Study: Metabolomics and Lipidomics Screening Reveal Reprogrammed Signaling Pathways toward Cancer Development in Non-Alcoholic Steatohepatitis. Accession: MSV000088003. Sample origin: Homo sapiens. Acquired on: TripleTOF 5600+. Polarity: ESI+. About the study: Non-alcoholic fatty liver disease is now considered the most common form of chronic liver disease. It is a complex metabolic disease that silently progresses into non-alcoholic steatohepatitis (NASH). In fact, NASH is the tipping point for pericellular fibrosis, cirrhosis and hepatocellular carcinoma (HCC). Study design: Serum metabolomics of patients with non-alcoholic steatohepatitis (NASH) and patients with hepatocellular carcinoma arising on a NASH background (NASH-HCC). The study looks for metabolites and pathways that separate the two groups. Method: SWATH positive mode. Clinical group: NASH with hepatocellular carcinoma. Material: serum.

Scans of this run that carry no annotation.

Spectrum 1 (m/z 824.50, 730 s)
peak_mz,Rel. Int.
807.4440,21.3
808.2510,23.4
808.4272,24.3
809.2798,19.7
809.3895,100.0
810.4033,56.7
811.4191,27.3
812.3940,21.4
813.3462,27.2
815.4767,23.5
816.1208,30.3
817.4609,28.3
818.4594,22.6
824.4951,24.5

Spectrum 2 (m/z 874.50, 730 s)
peak_mz,Rel. Int.
852.4466,13.3
852.5457,8.3
853.4188,100.0
854.4318,32.2
855.4246,16.6
856.4337,22.1
858.2678,8.3
859.4192,9.2
860.4155,8.3
863.4489,7.9
865.3889,8.8
869.4890,8.3
870.3278,9.2
872.4449,7.4

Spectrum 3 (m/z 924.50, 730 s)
peak_mz,Rel. Int.
636.4196,68.0
694.3524,57.0
710.3530,62.2
903.0684,75.5
905.4067,56.4
906.2311,67.5
907.2747,53.7
907.4384,91.9
907.5424,64.5
908.2341,62.1
909.2836,70.2
909.5059,100.0
910.5081,62.2
921.5014,90.3

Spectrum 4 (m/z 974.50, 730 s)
peak_mz,Rel. Int.
951.5001,65.4
952.4088,54.1
953.9537,77.0
954.0894,83.0
956.5352,100.0
957.3815,62.8
957.5078,88.5
963.1868,51.8
964.5573,68.9
964.8280,51.4
966.1400,54.8
967.8624,80.1
969.3633,92.0
972.3436,68.8

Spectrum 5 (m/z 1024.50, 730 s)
peak_mz,Rel. Int.
1000.5911,52.9
1003.5685,64.4
1008.6062,64.5
1010.1064,74.1
1010.5229,55.4
1011.5028,48.8
1012.0947,58.0
1015.4572,53.3
1016.6292,64.7
1018.5839,58.2
1019.4254,53.7
1019.5562,100.0
1020.5452,86.5
1022.6132,56.0

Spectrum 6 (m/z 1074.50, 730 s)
peak_mz,Rel. Int.
204.0859,43.4
274.0905,57.3
366.1446,77.1
657.2396,92.1
1054.4866,49.9
1055.4235,49.9
1056.4136,100.0
1058.6632,41.2
1063.5535,93.8
1064.1516,59.4
1066.6608,41.3
1068.5372,45.7
1068.6711,45.7
1070.6405,52.7

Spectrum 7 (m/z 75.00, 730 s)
peak_mz,Rel. Int.
53.0011,18.1
53.0384,9.4
55.0548,4.8
56.0504,6.1
58.0633,3.1
59.0480,100.0
60.0485,3.8
60.0789,5.0
61.0268,6.3
63.9952,3.8
68.0491,5.3
69.0428,17.3
70.0620,6.7
72.0812,6.8

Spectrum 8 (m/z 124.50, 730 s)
peak_mz,Rel. Int.
58.0643,58.9
59.0479,30.1
59.0714,15.6
65.0377,15.0
67.0524,13.6
72.0797,9.6
73.0632,21.2
77.0367,15.0
79.0530,14.2
103.0511,8.9
108.0753,16.0
118.0843,100.0
121.0276,21.1
121.0831,8.5

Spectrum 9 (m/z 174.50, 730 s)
peak_mz,Rel. Int.
73.0650,41.4
84.9604,46.8
93.0661,44.6
105.0708,43.7
107.0837,31.1
133.0672,30.8
135.0439,94.9
135.1035,37.9
149.0225,100.0
151.1114,34.7
157.0882,35.6
158.1529,32.4
163.1176,29.8
170.0943,30.4

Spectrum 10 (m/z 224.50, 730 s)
peak_mz,Rel. Int.
55.0547,14.5
69.0706,13.2
81.0690,16.2
95.0854,12.8
121.1013,15.1
149.0230,28.4
159.0633,12.5
163.1467,37.0
180.1740,59.6
181.1600,22.5
198.1866,18.5
205.1590,35.0
208.1690,100.0
209.1613,27.2

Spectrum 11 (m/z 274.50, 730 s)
peak_mz,Rel. Int.
57.0697,2.2
121.0296,2.7
149.0243,100.0
150.0268,11.0
203.0023,4.6
205.0871,6.9
226.1861,2.3
266.1743,10.7
270.2827,2.3

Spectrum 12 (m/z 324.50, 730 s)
peak_mz,Rel. Int.
212.0945,29.9
227.1175,43.1
241.0971,47.5
255.1137,74.6
269.1292,22.9
283.1050,80.0
284.1112,20.4
287.1395,24.0
297.1230,27.6
299.1383,51.1
314.2335,38.5
315.1339,100.0
316.1397,20.4
317.1236,14.9

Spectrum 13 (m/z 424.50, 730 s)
peak_mz,Rel. Int.
112.8962,43.2
149.0248,36.5
185.1180,48.6
203.0019,36.8
207.0382,28.5
221.0863,39.1
339.2670,30.3
341.0155,31.1
401.1079,29.9
407.1721,28.0
409.1689,48.3
414.2971,100.0
415.2936,50.6
419.2095,64.4

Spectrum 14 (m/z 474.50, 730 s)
peak_mz,Rel. Int.
147.0645,21.9
202.9998,100.0
207.0325,24.2
221.0822,32.6
226.1817,21.8
271.0290,32.0
301.0358,59.8
341.0135,59.8
429.0864,35.4
430.0862,23.6
445.1184,76.8
446.1179,38.0
461.1756,24.3
467.1892,22.5

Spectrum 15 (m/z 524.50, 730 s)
peak_mz,Rel. Int.
147.0673,21.6
221.0844,20.2
281.0507,100.0
282.0522,28.2
283.0481,23.5
415.0399,27.3
503.1049,38.3
504.1009,27.9
504.2854,18.4
505.2740,21.9
514.9760,40.8
516.3010,21.4
519.1392,26.0
520.1391,18.2

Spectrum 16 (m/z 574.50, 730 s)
peak_mz,Rel. Int.
112.8941,66.6
299.1392,69.4
315.1308,76.8
551.2446,71.9
553.2368,60.4
558.2640,67.5
559.4650,97.2
561.3219,63.5
562.3669,100.0
563.2602,63.2
564.3975,78.1
565.3536,58.5
566.3450,66.1
568.2826,81.1

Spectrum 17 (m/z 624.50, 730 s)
peak_mz,Rel. Int.
221.0827,13.8
355.0674,43.6
356.0678,19.2
414.2998,100.0
415.3015,25.2
432.3063,54.8
433.3085,18.2
450.3206,34.4
451.3201,18.0
608.3508,17.2
610.1803,60.4
611.1804,37.6
612.1802,28.4
613.1815,14.5

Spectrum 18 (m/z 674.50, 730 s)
peak_mz,Rel. Int.
315.1278,14.6
333.1053,14.5
529.2045,11.9
650.3236,12.0
651.3231,17.6
653.3166,12.4
657.2327,15.2
660.4148,17.9
664.3023,100.0
665.3069,56.7
666.3135,26.7
667.3251,13.5
669.2238,14.7
669.3636,11.2

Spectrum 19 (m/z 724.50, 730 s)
peak_mz,Rel. Int.
229.1434,17.4
385.1131,21.4
499.1177,39.3
701.3765,16.2
702.2746,30.9
703.2009,100.0
704.2094,59.7
704.4459,49.2
705.2020,29.7
705.4448,17.8
710.1714,15.7
711.3426,16.0
721.2120,18.8
721.3498,16.1

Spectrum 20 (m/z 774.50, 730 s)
peak_mz,Rel. Int.
731.6854,100.0
751.1580,38.1
756.4047,31.3
758.2007,44.3
759.2194,40.7
760.3531,37.2
761.4157,31.4
765.3670,77.3
765.4578,29.2
766.3890,52.7
767.3722,60.8
771.3470,28.2
772.3685,31.7
772.4599,45.8

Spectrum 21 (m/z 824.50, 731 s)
peak_mz,Rel. Int.
777.6906,32.3
801.4137,16.4
802.3374,26.1
803.3104,19.8
804.2999,17.3
804.4075,19.8
805.4725,14.8
806.4202,20.6
809.4016,100.0
810.4017,37.2
812.3752,29.7
815.1762,19.0
815.4225,22.3
816.4008,29.6

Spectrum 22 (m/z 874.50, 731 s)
peak_mz,Rel. Int.
786.4323,16.2
849.5347,13.9
852.7737,17.1
853.4209,100.0
854.4194,30.0
854.4589,22.7
855.4046,22.0
856.5366,15.7
859.4547,13.9
863.2641,13.2
863.3655,12.7
869.4530,11.5
871.4397,13.3
872.4864,25.5

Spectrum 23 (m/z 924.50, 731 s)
peak_mz,Rel. Int.
694.3818,80.7
904.4622,59.3
905.4239,64.2
906.3047,49.8
907.2507,62.2
907.8489,64.3
908.6363,49.5
910.4151,59.4
912.3516,49.7
915.4476,79.4
916.4175,50.1
917.5037,100.0
918.5399,94.6
919.4509,69.6

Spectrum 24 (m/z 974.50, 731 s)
peak_mz,Rel. Int.
918.1949,54.8
951.2519,68.7
954.5870,76.4
959.4817,56.2
959.8475,61.5
960.1006,71.6
961.4923,58.7
964.1407,66.8
965.5110,56.4
969.4866,69.3
970.9269,61.6
972.1085,100.0
972.4157,64.4
972.6026,61.9

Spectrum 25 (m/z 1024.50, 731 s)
peak_mz,Rel. Int.
274.0949,51.9
1002.8024,52.5
1004.5768,63.7
1005.7678,52.1
1007.1576,61.1
1007.6049,58.3
1009.8340,58.1
1011.4591,61.4
1014.8441,52.4
1019.5560,100.0
1020.1989,55.8
1021.4591,55.9
1021.6317,53.0
1022.1132,64.6

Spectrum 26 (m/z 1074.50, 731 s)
peak_mz,Rel. Int.
204.0865,51.3
274.0963,81.8
366.1371,90.0
657.2330,100.0
1051.4551,72.3
1052.4755,61.4
1056.8433,82.3
1058.4641,61.6
1059.1176,77.3
1060.4763,98.4
1067.3708,64.6
1069.5836,54.6
1071.2076,70.3
1074.5089,57.1

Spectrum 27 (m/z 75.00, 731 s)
peak_mz,Rel. Int.
51.0205,2.5
53.0029,11.7
53.0369,9.2
55.0524,8.8
56.0479,5.8
57.0310,6.4
58.0293,8.1
59.0488,100.0
60.0431,2.3
61.0366,6.6
65.0411,2.2
69.0430,17.5
70.0632,11.1
72.0433,2.4

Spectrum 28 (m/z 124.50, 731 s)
peak_mz,Rel. Int.
55.0536,12.5
58.0639,73.6
59.0488,42.7
59.0699,15.8
65.0374,30.0
72.0800,20.2
73.0636,27.8
79.0529,16.5
105.0672,15.4
108.0790,12.7
114.0936,16.1
118.0850,100.0
119.0800,13.3
121.0279,23.0

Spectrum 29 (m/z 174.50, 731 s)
peak_mz,Rel. Int.
73.0636,44.3
84.9588,50.0
115.0509,36.6
117.0637,38.9
132.0813,43.6
133.0622,47.9
135.0422,67.8
135.1000,54.8
148.0845,34.0
149.0212,100.0
159.0751,38.3
163.0392,64.9
163.1202,38.9
171.1423,39.8

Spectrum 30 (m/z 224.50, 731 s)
peak_mz,Rel. Int.
55.0545,19.0
81.0697,19.3
83.0855,14.7
121.1004,14.9
149.0239,40.4
163.1464,34.1
165.0559,14.2
180.1746,58.5
181.1566,46.4
198.1832,17.5
205.1580,40.7
208.1686,100.0
209.1638,25.0
220.1814,16.7

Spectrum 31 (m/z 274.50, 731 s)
peak_mz,Rel. Int.
57.0686,3.6
121.0266,2.8
149.0222,100.0
150.0263,11.4
205.0847,6.8
226.1824,3.1
233.0851,2.0
255.1669,2.4
266.1675,9.1

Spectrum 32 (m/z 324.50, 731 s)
peak_mz,Rel. Int.
203.0002,21.3
212.0948,22.7
227.1167,25.7
241.0939,45.8
255.1127,79.4
269.1222,17.9
283.1088,77.7
284.1071,17.9
287.1352,17.7
297.1236,25.0
299.1380,46.7
314.2318,47.2
315.1347,100.0
316.1384,19.2

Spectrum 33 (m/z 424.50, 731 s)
peak_mz,Rel. Int.
112.8950,25.9
149.0218,28.5
203.0019,24.2
207.0340,23.9
221.0836,23.1
295.1115,50.1
339.2710,23.2
401.1072,25.3
409.1865,58.9
411.1922,23.7
412.2914,25.6
414.2963,100.0
415.1520,26.6
415.2931,32.6

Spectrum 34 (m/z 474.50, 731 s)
peak_mz,Rel. Int.
203.0031,55.5
221.0836,15.2
226.1795,18.7
233.0821,22.0
271.0297,35.1
301.0388,100.0
302.0412,14.2
341.0206,37.1
429.0882,30.0
439.0727,20.8
445.1266,38.7
446.1237,25.5
447.1243,14.4
462.1639,18.0

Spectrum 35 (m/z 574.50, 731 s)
peak_mz,Rel. Int.
282.1429,55.2
299.1399,56.6
315.1381,54.7
336.6982,51.2
551.2438,100.0
557.2822,59.1
559.1844,66.1
559.3586,95.8
559.4642,54.8
560.3389,77.8
560.4818,61.6
562.3132,63.6
564.3264,77.7
569.2856,94.5

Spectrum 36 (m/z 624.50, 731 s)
peak_mz,Rel. Int.
221.0853,14.6
355.0677,39.9
356.0725,17.5
385.1179,14.5
414.3011,100.0
415.3034,23.7
432.3112,52.0
433.3140,16.8
450.3229,51.3
608.3531,24.0
610.1862,69.1
611.1854,37.9
612.1854,25.0
613.1857,10.4

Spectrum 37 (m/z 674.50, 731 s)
peak_mz,Rel. Int.
315.1353,15.2
333.1115,17.3
429.0867,16.4
488.2793,16.2
647.2329,11.7
651.3380,21.9
653.3246,14.1
660.4215,20.0
663.2589,15.7
664.3106,100.0
665.3056,71.3
666.3085,24.2
667.3315,15.4
669.2368,18.1

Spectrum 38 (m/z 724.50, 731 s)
peak_mz,Rel. Int.
229.1435,16.9
385.1150,14.2
499.1099,49.0
500.1137,15.6
691.3002,12.9
702.2819,23.5
703.2023,100.0
704.2016,51.9
704.4417,59.0
705.2131,26.9
705.4442,25.0
718.2352,16.2
718.3709,12.8
721.3365,12.5

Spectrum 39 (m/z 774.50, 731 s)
peak_mz,Rel. Int.
432.3196,38.4
731.6866,100.0
755.3970,38.1
757.4301,38.0
758.2265,53.4
759.2332,71.4
760.1955,45.8
762.1952,35.7
764.1212,51.1
765.3715,48.6
768.3589,42.3
769.4160,67.8
770.4329,38.2
771.4196,55.3

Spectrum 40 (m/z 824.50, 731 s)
peak_mz,Rel. Int.
777.6852,36.7
801.3984,42.7
805.2651,28.3
806.4675,27.1
809.3900,100.0
809.5076,23.7
810.4049,54.6
811.3939,29.5
812.6993,36.2
813.3804,37.6
815.2825,29.4
815.4166,25.0
816.2960,40.9
822.4785,33.1

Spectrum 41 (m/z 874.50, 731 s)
peak_mz,Rel. Int.
850.4364,16.8
853.4172,100.0
854.4211,57.6
855.4446,41.5
856.5308,20.3
857.4473,16.9
859.4327,20.4
861.3519,16.2
861.4847,16.9
863.3342,17.0
865.4808,22.0
867.2890,17.1
870.3931,23.9
872.4329,18.7

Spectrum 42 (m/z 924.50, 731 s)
peak_mz,Rel. Int.
842.2770,60.6
901.4224,100.0
905.2655,87.5
905.6744,66.1
906.0706,81.2
909.3687,87.9
910.4692,72.4
914.1069,69.0
914.4520,63.1
915.4437,81.6
916.3263,72.6
916.4295,97.8
919.4426,81.8
921.3962,63.0

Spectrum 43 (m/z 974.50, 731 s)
peak_mz,Rel. Int.
860.1959,42.7
950.5806,44.9
953.5483,71.9
953.9480,49.9
954.2155,70.2
955.5944,52.2
958.0947,63.1
959.8029,58.9
960.5481,100.0
961.5161,49.6
963.4738,92.9
967.6110,54.3
972.1821,54.4
972.5989,41.1

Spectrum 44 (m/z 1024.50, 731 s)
peak_mz,Rel. Int.
1004.2814,61.1
1005.8260,99.9
1008.0687,100.0
1008.5366,72.8
1009.0278,67.2
1012.2200,66.8
1014.1424,78.0
1015.4496,78.3
1016.6219,64.4
1019.4634,73.4
1019.5219,73.3
1020.4935,70.6
1021.5167,70.3
1022.4849,67.1

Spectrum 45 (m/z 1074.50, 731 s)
peak_mz,Rel. Int.
204.0854,59.4
274.0901,66.7
292.1016,45.2
366.1395,92.5
657.2312,99.9
1052.6030,42.8
1057.9839,44.8
1059.2830,60.8
1059.4553,49.3
1061.4685,44.7
1063.5276,100.0
1069.5264,65.8
1069.8901,77.4
1071.5017,41.2

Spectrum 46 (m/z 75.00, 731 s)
peak_mz,Rel. Int.
50.0137,4.1
51.0214,5.7
53.0005,25.0
55.0545,3.2
56.0477,8.2
57.0609,4.4
59.0483,100.0
60.0513,6.7
61.0335,10.8
67.0511,4.7
69.0418,23.1
70.0649,8.6
72.0815,6.2
73.0724,7.5

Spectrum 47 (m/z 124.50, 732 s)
peak_mz,Rel. Int.
55.0547,12.4
58.0653,61.0
59.0499,36.0
59.0724,23.6
65.0393,26.1
72.0810,17.9
73.0657,20.6
77.0394,14.7
79.0550,16.4
91.0564,15.5
93.0570,14.4
109.0101,12.0
118.0867,100.0
121.0307,17.4

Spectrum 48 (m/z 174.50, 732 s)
peak_mz,Rel. Int.
65.0372,24.7
73.0643,29.6
84.9589,33.1
91.0523,29.2
129.0686,27.2
133.0622,24.6
135.0454,28.6
135.1027,32.5
149.0237,100.0
155.0694,23.1
159.0710,24.3
163.0402,52.7
163.1290,34.0
170.0957,30.4

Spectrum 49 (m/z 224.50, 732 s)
peak_mz,Rel. Int.
55.0545,14.2
81.0702,19.3
83.0848,15.0
93.0703,14.9
95.0860,17.1
149.0225,34.1
163.1481,34.2
180.1752,46.8
181.1617,20.0
198.1828,20.1
205.1573,33.1
208.1684,100.0
209.1664,29.7
220.1816,17.1

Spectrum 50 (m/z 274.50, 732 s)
peak_mz,Rel. Int.
57.0692,2.1
121.0270,3.6
123.0428,3.3
149.0220,100.0
150.0251,11.4
201.0468,2.1
202.9989,3.3
205.0880,4.9
266.1731,6.9
270.2802,2.7

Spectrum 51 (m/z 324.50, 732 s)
peak_mz,Rel. Int.
85.0286,21.9
123.0430,22.2
212.0966,20.0
227.1167,45.6
241.0965,30.6
255.1107,74.8
269.1313,23.7
283.1084,63.3
287.1396,21.5
297.1256,28.1
299.1405,48.7
314.2370,56.6
315.1363,100.0
316.1377,22.8

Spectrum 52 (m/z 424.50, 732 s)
peak_mz,Rel. Int.
57.0696,9.6
71.0864,11.6
121.1015,11.2
139.1132,31.2
185.1178,100.0
186.1207,16.4
202.9992,12.0
203.1289,11.5
221.0840,10.2
315.2514,8.0
403.2314,8.5
409.1874,14.3
412.2834,8.9
414.3003,20.9

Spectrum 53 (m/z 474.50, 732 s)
peak_mz,Rel. Int.
135.0458,19.1
203.0005,80.0
221.0846,26.6
233.0843,18.9
271.0230,36.7
281.0508,20.2
301.0387,100.0
341.0171,61.2
429.0863,36.7
430.0915,33.3
445.1206,61.6
446.1243,35.1
447.1231,21.6
462.1143,21.2

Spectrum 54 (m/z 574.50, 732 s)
peak_mz,Rel. Int.
514.9880,68.4
557.3907,50.7
559.2999,45.1
560.1553,58.2
560.4654,47.0
563.2870,100.0
565.2543,51.0
565.3588,88.8
566.1516,45.3
566.3417,56.7
568.2637,52.7
569.2202,60.6
569.2934,68.2
571.2422,90.6

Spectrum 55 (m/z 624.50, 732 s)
peak_mz,Rel. Int.
281.0524,14.6
355.0682,39.9
414.3011,100.0
415.3004,32.5
432.3128,71.9
450.3228,42.0
590.3323,17.6
606.3016,16.7
608.3422,26.3
610.1833,85.7
611.1879,43.5
612.1890,35.7
613.1982,19.2
616.4215,14.7

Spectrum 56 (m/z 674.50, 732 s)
peak_mz,Rel. Int.
315.1299,20.7
333.1116,18.2
429.0931,16.4
650.3276,13.7
651.1695,14.0
651.3376,26.2
655.3198,12.0
660.4151,19.1
663.2538,12.6
664.3122,100.0
665.3148,70.9
666.3057,21.7
667.3226,21.7
669.2325,19.2

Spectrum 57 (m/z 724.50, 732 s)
peak_mz,Rel. Int.
385.1190,9.6
499.1080,27.8
500.1147,9.2
687.4391,8.7
702.2488,17.4
703.2006,100.0
704.1983,34.9
704.4402,37.6
705.2015,21.3
705.4471,11.8
708.1863,10.3
709.4081,10.4
720.2333,11.9
721.2067,11.4

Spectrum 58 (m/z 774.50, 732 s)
peak_mz,Rel. Int.
731.6839,48.3
751.4580,32.2
753.3545,33.2
757.3826,36.7
758.2240,75.9
759.3926,59.1
760.2145,55.6
763.3869,43.5
764.1046,29.1
765.3614,76.2
768.3832,34.6
769.3904,100.0
770.4171,39.2
772.4838,43.9

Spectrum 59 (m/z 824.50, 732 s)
peak_mz,Rel. Int.
777.7158,64.5
801.3987,35.9
802.3037,25.6
803.2788,28.3
806.4553,27.1
809.3901,100.0
810.3962,63.5
811.3924,47.9
815.4406,42.8
816.4661,38.7
817.4196,37.5
818.4276,49.2
820.4747,32.4
821.4061,27.4

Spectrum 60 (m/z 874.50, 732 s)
peak_mz,Rel. Int.
841.5043,18.4
851.3588,24.1
853.4323,100.0
854.4235,46.6
855.4280,32.8
859.4944,31.6
860.7611,20.6
863.4294,21.5
866.5250,22.5
867.3293,27.2
869.3854,16.0
870.3688,31.9
871.5033,22.5
872.5455,16.9

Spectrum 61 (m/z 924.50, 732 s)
peak_mz,Rel. Int.
692.3852,68.8
840.2570,76.1
902.5256,57.9
905.3376,87.5
905.4724,100.0
906.2538,71.1
909.3024,53.3
909.9413,79.0
910.5728,58.2
912.0734,63.2
913.4167,58.3
915.4900,85.2
919.5515,52.9
922.0347,79.6

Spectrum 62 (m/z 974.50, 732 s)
peak_mz,Rel. Int.
949.3900,84.3
951.5944,66.7
951.9545,78.9
954.4093,70.1
958.3474,76.0
959.3545,100.0
959.8380,91.7
960.4370,84.8
962.9238,89.0
963.3719,66.7
965.0842,76.5
966.4149,66.8
970.2203,67.3
970.5233,79.5

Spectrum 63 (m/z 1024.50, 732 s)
peak_mz,Rel. Int.
366.1390,71.1
657.2349,56.9
1001.3820,65.6
1002.0546,72.1
1003.4969,47.6
1003.6174,49.7
1009.5910,47.7
1010.0292,49.6
1013.4625,61.4
1015.3291,54.7
1017.5983,100.0
1019.5049,75.2
1020.5421,95.7
1021.5947,63.6

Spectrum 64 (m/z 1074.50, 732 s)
peak_mz,Rel. Int.
274.0926,80.1
366.1391,100.0
657.2318,97.6
1052.0569,66.6
1055.4918,84.8
1062.3783,66.7
1063.5250,69.8
1064.4135,54.4
1064.5812,72.2
1065.5331,56.9
1066.1233,77.1
1067.6857,69.8
1069.9847,77.2
1071.6357,54.3

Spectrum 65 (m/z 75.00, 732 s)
peak_mz,Rel. Int.
53.0032,12.0
53.0392,14.9
55.0534,5.2
57.0569,11.2
58.0273,24.5
59.0496,100.0
60.0519,6.3
61.0286,9.2
65.0404,7.0
69.0443,34.6
70.0646,10.5
72.0454,5.3
72.0825,8.0
73.0612,8.1

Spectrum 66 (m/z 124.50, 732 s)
peak_mz,Rel. Int.
58.0658,63.3
59.0500,22.5
65.0391,23.8
73.0663,21.2
77.0377,17.9
91.0537,16.0
93.0679,18.3
109.0678,15.1
115.0546,22.6
116.0611,18.1
118.0869,100.0
119.0890,17.3
121.0296,23.9
122.0804,18.5

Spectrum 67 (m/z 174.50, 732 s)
peak_mz,Rel. Int.
105.0701,42.0
109.0619,57.6
121.1023,49.1
131.0800,67.7
133.0639,45.6
135.0449,58.3
135.1101,44.3
149.0253,100.0
151.1057,43.8
152.0610,40.5
163.0393,96.0
163.1284,57.2
165.0605,54.3
170.0952,48.0

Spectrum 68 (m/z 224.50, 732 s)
peak_mz,Rel. Int.
55.0530,19.8
69.0683,20.5
81.0683,17.7
83.0833,16.4
95.0830,24.5
149.0224,47.3
159.0634,21.6
163.1481,32.2
180.1744,76.3
181.1681,19.5
198.1834,17.7
205.1563,43.5
208.1682,100.0
209.1636,34.3

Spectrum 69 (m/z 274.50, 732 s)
peak_mz,Rel. Int.
57.0686,2.1
121.0276,4.5
123.0420,3.5
149.0229,100.0
150.0263,11.2
202.9969,3.5
205.0845,5.4
266.1732,8.0
267.1736,2.3
270.2807,2.3
271.1474,2.3

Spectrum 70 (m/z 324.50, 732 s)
peak_mz,Rel. Int.
85.0277,39.6
203.0002,17.1
227.1170,39.9
241.0992,28.4
255.1147,81.5
269.1323,23.7
283.1092,64.0
284.1093,19.3
297.1229,21.4
299.1379,45.2
314.2339,100.0
315.1336,87.8
315.2357,23.6
316.1386,19.1

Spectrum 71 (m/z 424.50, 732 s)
peak_mz,Rel. Int.
112.8965,41.1
149.0246,29.2
185.1207,35.0
207.0315,30.0
221.0840,40.2
262.7616,24.9
281.0490,26.6
295.1014,40.1
401.1048,38.0
409.1876,42.2
412.2797,46.2
413.2298,27.3
413.2759,26.2
414.2999,100.0

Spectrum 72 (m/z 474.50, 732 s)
peak_mz,Rel. Int.
135.0424,16.6
202.9995,65.3
203.0681,15.3
221.0821,17.1
226.1781,16.9
233.0771,22.7
271.0258,47.2
301.0382,100.0
341.0163,53.4
343.0138,15.2
429.0877,34.0
439.0671,24.7
445.1129,48.0
446.1199,19.4

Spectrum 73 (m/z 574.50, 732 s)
peak_mz,Rel. Int.
357.2849,70.0
551.2654,70.4
555.2192,100.0
555.3110,86.8
556.2182,77.4
560.1608,68.0
561.3127,77.9
563.3326,74.5
564.2941,77.7
565.3596,74.6
566.3289,64.6
567.2565,88.1
569.2930,97.9
571.2971,91.5

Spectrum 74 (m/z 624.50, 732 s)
peak_mz,Rel. Int.
221.0854,19.0
355.0731,43.7
356.0714,14.2
414.3036,100.0
415.3039,36.0
432.3132,60.7
433.3193,17.0
450.3244,42.2
608.3538,15.2
610.1797,93.1
611.1949,48.1
612.1820,45.8
613.1915,17.0
613.3240,15.1

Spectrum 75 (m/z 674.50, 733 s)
peak_mz,Rel. Int.
333.1089,11.2
429.0893,11.1
443.1503,10.5
488.2782,11.1
529.2067,10.9
650.3330,12.1
651.3350,20.6
660.4173,16.1
664.3093,100.0
665.3043,57.5
666.3142,15.5
666.4044,10.8
667.3280,17.1
670.2314,11.8

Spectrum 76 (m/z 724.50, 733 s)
peak_mz,Rel. Int.
229.1432,15.9
499.1071,41.8
669.4000,12.8
702.2601,13.1
703.2062,100.0
703.3392,13.2
704.2040,49.3
704.4437,44.4
705.2065,25.3
705.4346,26.0
712.1710,15.3
719.2485,17.7
721.2158,13.6
721.3354,13.3

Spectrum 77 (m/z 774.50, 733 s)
peak_mz,Rel. Int.
731.6854,17.4
750.5412,17.6
754.4505,16.0
758.2253,37.4
759.2233,30.2
760.2191,22.6
761.2349,33.9
764.4194,17.9
765.3647,32.9
768.4633,17.8
769.3980,100.0
770.4034,48.9
771.4197,39.6
772.3928,16.2

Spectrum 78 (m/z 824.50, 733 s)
peak_mz,Rel. Int.
777.7162,28.7
802.4167,27.9
803.3185,62.0
804.3078,38.7
809.3920,100.0
810.3970,48.8
811.4274,53.7
813.3411,31.5
814.1763,31.6
815.4693,31.6
816.2401,43.8
817.5155,31.8
822.3864,33.1
822.4468,44.2

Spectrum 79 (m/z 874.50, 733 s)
peak_mz,Rel. Int.
602.4681,16.6
678.4232,17.7
841.4592,19.7
853.4195,100.0
853.5089,23.9
854.4181,60.0
855.4384,34.8
859.3810,16.0
861.1382,19.9
864.1702,15.9
865.3704,16.0
866.1183,18.0
871.0183,22.0
871.4074,23.1

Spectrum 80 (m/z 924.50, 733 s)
peak_mz,Rel. Int.
900.9261,83.3
901.4327,71.6
903.4034,60.9
904.7666,66.2
905.4131,74.7
906.2686,72.3
906.4575,72.0
906.9667,66.7
907.2703,100.0
908.4679,66.9
913.4475,61.5
914.4219,61.3
917.4683,75.4
918.3948,69.7

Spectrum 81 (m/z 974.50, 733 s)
peak_mz,Rel. Int.
951.4611,74.9
953.5290,100.0
953.6774,58.5
953.9322,94.5
954.3839,69.4
955.6011,58.7
956.4277,61.1
958.4783,58.8
959.4689,75.6
962.1677,92.5
962.4488,61.5
964.8011,78.0
971.4196,78.3
972.8329,73.0

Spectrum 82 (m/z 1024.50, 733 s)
peak_mz,Rel. Int.
1003.1510,65.8
1006.4298,58.6
1008.5237,60.9
1009.5422,95.2
1012.6382,85.6
1015.4699,100.0
1016.4025,66.1
1018.5316,92.9
1019.0615,61.2
1019.4373,61.2
1019.5352,63.6
1020.4886,68.5
1020.9198,73.1
1022.9053,76.1

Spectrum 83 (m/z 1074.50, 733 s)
peak_mz,Rel. Int.
274.0941,100.0
366.1419,41.7
657.2395,76.0
1051.6011,38.5
1057.5161,59.9
1058.4817,57.8
1059.6254,55.8
1061.3595,42.6
1063.2510,42.6
1065.4180,51.2
1065.5319,45.0
1067.3257,42.7
1067.6350,49.3
1067.9364,66.6

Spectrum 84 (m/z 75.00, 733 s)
peak_mz,Rel. Int.
53.0033,16.7
53.0390,8.6
54.0051,7.6
56.0504,7.2
58.0322,4.7
58.8758,8.0
59.0481,100.0
60.0456,7.7
60.0797,10.2
61.0284,10.8
69.0449,22.5
72.0784,8.8
72.9356,3.5
73.0632,4.7

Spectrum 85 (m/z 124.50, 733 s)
peak_mz,Rel. Int.
58.0656,70.3
59.0487,27.4
59.0727,16.8
65.0389,29.7
72.0806,11.1
73.0659,14.9
77.0385,13.8
93.0637,11.0
95.0376,11.5
114.0923,15.1
115.0541,12.3
118.0873,100.0
120.0876,11.9
121.0329,20.3

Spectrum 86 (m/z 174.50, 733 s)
peak_mz,Rel. Int.
73.0623,27.6
79.0526,36.7
84.9600,43.1
91.0521,38.7
93.0648,32.8
107.0831,30.0
114.9594,30.2
115.0566,30.9
133.0642,25.8
135.0429,57.7
135.1027,52.9
149.0227,100.0
156.0780,29.8
170.0982,28.1

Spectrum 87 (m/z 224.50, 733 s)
peak_mz,Rel. Int.
55.0526,18.7
81.0677,23.6
93.0672,21.4
95.0835,20.9
121.0984,19.1
149.0216,53.6
159.0653,19.1
163.1461,31.5
180.1724,64.5
181.1628,19.3
205.1571,58.6
208.1696,100.0
209.1604,31.6
220.1803,19.4

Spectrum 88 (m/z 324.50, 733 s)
peak_mz,Rel. Int.
85.0276,33.3
123.0436,17.7
212.0950,24.8
227.1188,30.0
240.0913,12.8
241.0963,26.1
255.1129,44.2
283.1074,39.5
287.1458,13.5
297.1239,12.7
299.1393,29.1
314.2346,100.0
315.1364,43.4
315.2367,14.4

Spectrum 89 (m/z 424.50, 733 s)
peak_mz,Rel. Int.
112.8972,48.2
149.0241,56.3
203.0010,39.3
221.0863,39.8
341.0192,37.0
351.1904,38.7
406.1841,41.6
407.1864,37.5
409.1791,63.0
412.1893,43.6
413.1210,74.0
413.2853,43.6
414.3015,100.0
416.2982,45.5

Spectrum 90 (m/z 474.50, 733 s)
peak_mz,Rel. Int.
203.0016,69.6
221.0833,15.8
233.0793,25.2
271.0262,46.3
301.0370,100.0
341.0179,58.5
429.0843,30.8
430.0881,17.1
439.0677,28.2
445.1201,37.1
446.1201,22.8
457.1894,15.5
462.1364,25.9
463.1379,15.3

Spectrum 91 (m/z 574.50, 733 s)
peak_mz,Rel. Int.
357.2783,84.4
551.2520,88.3
552.3491,53.4
553.2349,59.5
555.3406,57.4
557.3908,65.9
558.2883,55.9
559.2648,90.9
563.3416,53.7
565.3431,49.9
567.2341,62.2
568.3199,52.0
569.2993,100.0
570.3209,62.6
